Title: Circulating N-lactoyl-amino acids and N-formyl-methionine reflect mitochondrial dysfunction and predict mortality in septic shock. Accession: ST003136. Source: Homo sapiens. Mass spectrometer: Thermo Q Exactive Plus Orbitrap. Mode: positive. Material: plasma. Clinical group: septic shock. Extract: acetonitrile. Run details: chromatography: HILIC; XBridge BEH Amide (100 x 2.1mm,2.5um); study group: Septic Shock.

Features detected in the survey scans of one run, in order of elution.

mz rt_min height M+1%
476.962 6.24 1.8e5 -
104.920 6.24 1.7e5 -
574.910 6.26 9.9e5 -
586.891 6.26 9.2e5 -
533.909 6.26 8.3e5 -
294.938 6.26 6.4e5 -
460.924 6.26 6.3e5 -
602.922 6.26 5.5e5 -
439.925 6.26 5.3e5 -
627.891 6.26 5.3e5 -
684.925 6.26 4.6e5 -
885.881 6.26 4.4e5 -
481.429 6.26 4.3e5 -
106.971 6.26 3.8e5 -
504.888 6.28 1.1e6 -
318.900 6.28 1.1e6 -
356.913 6.28 8.4e5 -
340.882 6.28 8.3e5 -
296.918 6.28 6.3e5 -
400.903 6.28 5.4e5 -
378.921 6.28 4.1e5 -
208.939 6.28 3.1e5 -
78.956 6.28 2.3e5 -
192.074 6.30 7.5e5 -
140.068 6.30 5.4e5 -
264.119 6.30 4.5e5 -
146.118 6.30 3.2e5 -
392.981 6.30 1.6e5 -
329.083 6.30 1.2e5 -
443.013 6.32 1.1e6 22
173.129 6.32 8.5e5 8
155.043 6.32 7.5e5 -
86.096 6.32 6.6e5 -
244.079 6.32 5.9e5 -
151.048 6.32 4.1e5 -
222.079 6.32 2.6e5 -
152.032 6.32 2.6e5 -
263.056 6.32 2.0e5 -
423.002 6.32 1.9e5 -
465.998 6.32 1.7e5 -
